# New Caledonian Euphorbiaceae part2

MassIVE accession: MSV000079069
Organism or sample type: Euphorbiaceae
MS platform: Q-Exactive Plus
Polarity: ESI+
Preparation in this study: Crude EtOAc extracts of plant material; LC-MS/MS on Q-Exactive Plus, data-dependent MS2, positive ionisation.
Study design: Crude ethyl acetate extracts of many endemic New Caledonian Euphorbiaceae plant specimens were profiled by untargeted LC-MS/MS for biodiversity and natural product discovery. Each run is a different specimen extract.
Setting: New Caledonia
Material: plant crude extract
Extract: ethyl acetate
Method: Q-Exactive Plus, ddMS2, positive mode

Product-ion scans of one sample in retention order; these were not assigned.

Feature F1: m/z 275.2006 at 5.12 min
79.055:442
81.070:791
93.070:963
95.086:618
105.070:753
107.086:696
119.086:552
121.101:587
131.085:416
133.101:694
135.117:490
145.101:422
147.117:671
275.200:1000

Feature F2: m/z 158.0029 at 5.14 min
55.935:79
74.938:131
76.933:42
78.997:168
92.948:43
97.008:314
102.092:40
106.992:878
115.964:327
117.960:133
125.003:1000
128.951:86
133.975:56
135.945:48

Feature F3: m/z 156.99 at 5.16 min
74.938:337
78.997:84
92.948:99
97.008:149
106.992:419
115.964:1000
125.003:473
133.975:192

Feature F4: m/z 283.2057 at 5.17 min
69.070:204
83.086:123
147.080:167
161.096:206
173.096:174
175.112:155
185.096:164
187.112:241
199.112:612
201.127:184
213.127:382
227.143:220
241.158:134
283.205:1000

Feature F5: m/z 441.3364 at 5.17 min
57.071:86
69.071:105
81.070:624
85.065:95
95.086:951
109.101:433
121.101:192
123.117:476
135.117:183
137.132:1000
145.101:95
147.116:91
149.132:90
215.143:178

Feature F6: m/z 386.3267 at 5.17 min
81.070:164
84.081:231
86.061:328
86.097:179
95.086:271
96.081:654
98.060:188
112.076:406
114.092:588
126.092:189
130.086:1000
142.086:177
350.305:263
368.315:362

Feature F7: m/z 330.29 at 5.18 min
56.050:36
60.045:126
74.061:1000
75.064:205

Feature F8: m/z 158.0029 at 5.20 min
55.935:68
74.938:136
76.934:52
78.998:166
92.949:44
97.008:306
102.092:41
106.992:875
115.964:376
117.960:151
125.003:1000
128.951:79
133.975:66
135.945:42

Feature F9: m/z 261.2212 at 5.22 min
67.055:484
79.055:522
81.070:738
93.070:1000
95.086:596
107.086:827
109.101:305
121.101:904
135.117:739
149.132:637
161.133:298
163.148:548
243.211:576
261.221:646

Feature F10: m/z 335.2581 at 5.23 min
57.034:289
67.055:701
69.071:228
79.055:255
81.070:968
93.070:454
95.086:1000
107.086:378
109.102:517
121.102:473
135.117:469
149.133:378
261.221:266
335.258:263

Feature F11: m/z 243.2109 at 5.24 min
81.070:174
95.086:197
109.101:180
121.101:246
131.086:216
133.101:198
135.117:187
145.101:271
147.117:303
159.117:220
161.133:419
173.133:340
187.148:235
243.211:1000

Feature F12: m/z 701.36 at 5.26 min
159.024:108
171.023:85
177.034:33
185.040:83
347.094:96
537.302:260
538.307:1000
539.309:297
701.364:442

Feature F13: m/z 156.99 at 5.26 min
74.938:321
78.998:62
92.949:108
97.008:123
106.992:336
115.964:1000
125.003:389
133.975:181

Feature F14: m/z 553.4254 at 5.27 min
67.055:543
81.070:811
95.086:1000
107.086:517
109.101:480
119.086:584
131.086:459
133.101:440
145.101:689
147.117:437
157.101:552
159.117:580
171.117:577
185.133:463

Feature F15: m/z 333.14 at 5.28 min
131.000:288
140.985:221
155.000:175
157.016:209
169.016:224
170.995:188
174.990:586
177.021:213
185.011:386
189.006:782
199.026:302
201.006:180
203.021:197
315.163:1000

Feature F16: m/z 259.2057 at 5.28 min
105.070:511
117.070:386
119.086:433
131.086:408
133.101:585
143.086:320
145.101:427
147.117:477
159.117:1000
171.117:288
173.133:675
185.133:447
199.148:267
259.206:442

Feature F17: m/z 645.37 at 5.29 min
170.995:255
174.990:678
185.011:519
189.006:1000
191.036:240
199.027:512
203.021:423
211.026:249
215.022:263
225.042:224
237.042:242
263.058:294
277.073:252
333.136:573

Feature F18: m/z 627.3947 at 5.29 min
189.006:31
315.163:794
316.167:59
333.174:1000
334.177:83
351.184:166
356.190:32

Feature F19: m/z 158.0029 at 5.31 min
55.935:67
74.938:132
76.934:48
78.998:169
92.949:45
97.008:316
102.092:58
106.992:915
115.964:358
117.960:147
125.003:1000
128.951:79
133.975:69
135.945:42

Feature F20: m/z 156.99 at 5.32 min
74.938:312
78.998:66
92.949:102
97.008:126
106.992:317
115.964:1000
125.003:398
133.975:186

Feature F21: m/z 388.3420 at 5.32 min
81.070:47
84.081:147
86.060:65
88.076:47
96.081:55
100.076:52
112.076:370
114.092:509
126.091:73
130.086:1000
334.310:106
352.321:151
370.332:365

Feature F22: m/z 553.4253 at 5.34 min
67.055:604
81.070:1000
95.086:961
107.086:555
109.101:575
119.086:594
133.101:631
145.101:722
157.101:579
159.117:565
171.117:620
185.132:627
199.148:501
553.425:476

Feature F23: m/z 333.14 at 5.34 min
131.000:355
140.984:280
155.000:262
167.000:261
169.016:350
170.995:250
174.990:724
177.021:299
185.011:500
189.006:999
191.036:235
199.026:281
203.021:318
315.163:1000

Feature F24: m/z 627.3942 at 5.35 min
189.005:32
315.163:921
316.166:64
333.174:1000
334.177:80
351.184:175

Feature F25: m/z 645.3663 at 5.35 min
170.995:284
174.990:542
185.011:647
189.006:1000
191.037:234
199.027:385
203.021:491
205.052:195
211.026:291
215.022:301
249.042:218
263.058:249
277.074:266
333.136:734

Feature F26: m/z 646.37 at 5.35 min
169.016:187
170.995:198
174.990:567
177.020:199
185.011:490
189.006:1000
191.036:206
199.026:452
201.006:217
203.021:542
211.027:216
215.021:309
263.058:203
333.136:584

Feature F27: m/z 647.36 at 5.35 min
174.990:320
176.986:514
185.011:261
187.006:473
189.006:487
191.001:1000
199.026:217
201.022:386
203.001:209
205.017:363
207.048:260
217.017:265
265.052:245
335.131:532

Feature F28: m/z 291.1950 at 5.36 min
55.055:521
67.055:411
79.055:483
81.070:726
91.055:749
93.070:309
97.102:531
105.070:291
107.086:400
119.086:1000
125.096:290
131.086:500
145.101:379
147.081:736

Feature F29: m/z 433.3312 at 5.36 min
81.071:207
95.086:376
107.086:380
109.101:292
119.086:415
121.102:309
133.101:396
135.117:469
147.117:408
187.149:229
189.164:1000
201.164:280
207.174:382
215.179:504

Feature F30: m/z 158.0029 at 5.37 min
55.935:68
74.938:157
76.934:54
78.998:172
92.949:54
97.008:319
102.092:47
106.992:894
115.964:408
117.960:162
125.003:1000
128.951:73
133.975:70
135.945:36

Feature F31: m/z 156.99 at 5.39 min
74.938:297
78.998:58
92.949:97
97.008:106
106.992:313
115.964:1000
125.003:348
133.975:172

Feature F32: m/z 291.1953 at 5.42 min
55.055:560
67.055:561
79.055:542
81.070:841
83.086:386
91.055:598
97.102:678
105.070:415
107.086:475
119.086:1000
125.096:438
131.086:536
145.101:473
147.080:854

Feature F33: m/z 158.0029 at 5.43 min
55.935:63
74.938:179
76.933:64
78.998:173
92.948:53
97.008:333
102.092:59
106.992:934
115.964:493
117.960:192
125.003:1000
128.951:76
133.975:89
135.945:39

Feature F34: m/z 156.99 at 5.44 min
74.938:322
78.998:61
92.949:106
97.008:112
106.992:310
115.964:1000
125.003:360
133.975:185

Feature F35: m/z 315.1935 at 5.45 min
81.071:35
187.112:1000
188.115:42
199.112:115
227.143:144
269.190:51
315.194:183

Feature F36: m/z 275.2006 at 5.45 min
67.055:247
81.070:371
91.055:540
93.070:293
95.086:289
105.070:819
107.086:273
119.086:713
133.101:1000
145.101:277
147.117:760
159.117:264
219.174:350
275.200:889

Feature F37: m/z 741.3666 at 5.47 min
389.105:47
537.303:907
538.308:50
579.311:105
741.366:1000

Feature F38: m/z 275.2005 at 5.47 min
67.055:419
79.055:449
81.070:554
91.055:576
93.070:758
95.086:488
105.070:862
107.086:543
119.086:929
121.101:509
133.101:1000
135.117:412
147.117:699
275.200:702

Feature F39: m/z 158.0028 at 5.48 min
55.935:62
74.938:166
76.933:61
78.997:162
92.948:59
97.008:320
102.092:44
106.992:872
115.964:461
117.960:179
125.003:1000
128.951:70
133.974:75
135.945:38

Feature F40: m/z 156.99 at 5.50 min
74.938:315
78.997:56
92.948:101
97.008:107
106.992:274
115.964:1000
125.003:313
133.975:171

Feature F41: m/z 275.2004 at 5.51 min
69.070:242
81.070:431
83.086:245
91.055:393
93.070:370
95.086:321
105.070:835
107.086:333
119.085:818
131.085:265
133.101:1000
145.101:331
147.117:634
275.200:843

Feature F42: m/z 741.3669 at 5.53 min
389.105:31
537.303:1000
538.306:112
741.367:811

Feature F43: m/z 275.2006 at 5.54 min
55.055:383
67.055:537
79.055:571
81.070:399
91.055:419
93.070:466
105.070:663
107.086:602
109.101:360
119.086:674
133.101:749
147.117:549
149.096:1000
275.200:510

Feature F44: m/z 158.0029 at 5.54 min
55.935:61
74.938:187
76.934:65
78.998:163
92.948:62
97.008:302
102.092:55
106.992:852
115.964:498
117.960:192
125.003:1000
128.951:74
133.975:83
135.970:34

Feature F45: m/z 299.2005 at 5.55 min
83.086:123
147.081:118
173.096:558
185.097:166
187.112:435
197.096:153
199.112:338
201.128:174
211.112:563
213.127:1000
225.127:241
239.143:134
281.190:240
299.200:94

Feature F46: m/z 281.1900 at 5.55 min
69.070:201
81.070:227
83.086:217
95.086:595
109.101:538
173.096:441
187.112:367
197.096:336
199.112:227
211.112:1000
225.128:716
239.143:332
252.151:251
281.190:759

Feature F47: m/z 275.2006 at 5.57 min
67.055:509
79.055:533
81.070:430
91.055:473
93.070:437
105.070:787
107.086:776
109.102:394
119.086:752
133.101:934
145.101:278
147.117:663
149.096:1000
275.200:806

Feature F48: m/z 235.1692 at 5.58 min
57.071:336
81.070:19
93.070:17
95.086:16
121.101:16
123.044:16
179.107:443
180.110:25
219.138:14
235.169:1000

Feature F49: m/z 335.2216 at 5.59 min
55.055:389
57.034:634
67.055:855
79.055:470
81.070:1000
93.070:591
95.086:783
97.102:582
105.070:430
107.086:714
109.101:549
125.096:417
133.101:413
289.179:451

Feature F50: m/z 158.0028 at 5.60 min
55.935:56
74.938:192
76.933:69
78.997:173
92.948:60
97.008:304
102.092:61
106.992:868
115.964:495
117.960:203
125.003:1000
128.951:72
133.975:83
135.970:39

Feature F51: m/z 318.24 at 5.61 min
60.045:62
90.047:43
177.164:46
209.815:61
278.707:44
285.183:281
286.185:103
318.240:1000

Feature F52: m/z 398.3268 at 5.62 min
67.055:68
69.071:72
81.070:102
83.086:65
84.081:124
86.061:58
95.086:119
112.076:371
114.092:196
126.091:191
332.294:266
350.305:356
380.316:1000
381.319:109

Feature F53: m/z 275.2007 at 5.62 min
67.055:303
81.070:348
91.055:414
93.070:326
95.086:310
105.070:916
107.086:326
119.086:834
133.101:1000
145.101:274
147.117:669
149.096:301
159.117:293
275.200:831

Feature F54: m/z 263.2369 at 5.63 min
57.071:159
67.055:630
81.070:933
83.086:192
93.070:190
95.086:1000
107.086:171
109.101:637
121.101:236
123.117:255
133.101:219
161.132:176
245.226:225
263.237:238

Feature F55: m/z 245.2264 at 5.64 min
67.055:332
81.070:558
93.070:468
95.086:643
107.086:419
119.086:446
121.101:688
133.101:783
135.117:338
147.117:556
161.132:884
163.148:421
175.148:514
245.226:1000

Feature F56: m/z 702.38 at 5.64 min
347.093:71
539.319:1000
540.322:503
541.324:37
702.375:572

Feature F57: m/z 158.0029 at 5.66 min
55.935:52
74.938:229
76.933:88
78.997:166
92.948:72
97.008:310
102.092:62
106.992:858
115.964:606
117.960:250
125.003:1000
128.951:69
133.975:114
135.970:51

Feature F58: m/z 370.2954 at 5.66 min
60.045:113
67.055:38
68.050:58
74.061:913
81.070:68
86.060:57
93.070:41
94.065:33
95.086:63
102.055:39
116.071:1000
121.101:31
268.264:36
292.263:78

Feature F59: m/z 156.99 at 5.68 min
74.938:306
78.998:49
92.948:95
97.008:86
106.992:240
115.964:1000
125.003:274
133.975:163

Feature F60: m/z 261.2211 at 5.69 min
67.055:481
79.055:501
81.070:813
93.070:1000
95.086:654
107.086:862
121.101:947
135.117:791
147.117:353
149.132:573
161.132:355
163.148:453
243.211:669
261.221:717
